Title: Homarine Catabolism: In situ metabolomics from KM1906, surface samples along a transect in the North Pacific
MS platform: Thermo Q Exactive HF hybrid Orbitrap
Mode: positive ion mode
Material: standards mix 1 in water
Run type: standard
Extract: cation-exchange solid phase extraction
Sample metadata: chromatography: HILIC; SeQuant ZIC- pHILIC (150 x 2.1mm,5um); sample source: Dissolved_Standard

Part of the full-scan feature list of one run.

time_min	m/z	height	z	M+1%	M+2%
7.47	170.027	5.4e4	-	-	-
7.47	384.403	5.0e4	-	-	-
7.49	125.108	8.1e4	-	-	-
7.49	399.109	5.9e4	-	-	-
7.49	69.071	5.0e4	-	-	-
7.49	105.044	4.7e4	-	-	-
7.50	382.083	8.5e4	-	-	-
7.50	220.134	6.9e4	-	-	-
7.50	251.991	6.9e4	-	-	-
7.50	227.258	6.5e4	-	-	-
7.52	118.421	1.0e5	-	-	-
7.52	354.052	7.3e4	-	-	-
7.52	177.055	5.2e4	-	-	-
7.53	203.367	1.1e5	-	-	-
7.53	117.754	1.1e5	-	-	-
7.53	172.116	9.6e4	-	-	-
7.53	86.032	4.9e4	-	-	-
7.55	215.088	6.0e4	-	-	-
7.55	207.018	5.3e4	-	-	-
7.56	207.131	9.8e4	-	-	-
7.58	210.079	7.5e4	-	-	-
7.58	195.088	6.9e4	-	-	-
7.58	313.996	6.5e4	-	-	-
7.61	118.154	5.8e4	-	-	-
7.61	204.277	5.2e4	-	-	-
7.61	372.021	4.7e4	-	-	-
7.61	133.099	3.7e4	-	-	-
7.62	173.129	1.0e5	-	-	-
7.62	161.096	5.6e4	-	-	-
7.64	184.170	5.4e4	-	-	-
7.64	216.095	5.3e4	-	-	-
7.64	103.087	4.9e4	-	-	-
7.64	241.060	4.8e4	-	-	-
7.64	273.127	4.4e4	-	-	-
7.64	105.057	3.5e4	-	-	-
7.67	261.121	8.2e4	-	-	-
7.67	335.979	6.1e4	-	-	-
7.67	125.090	5.5e4	-	-	-
7.67	343.296	5.3e4	-	-	-
7.67	142.123	3.1e4	-	-	-
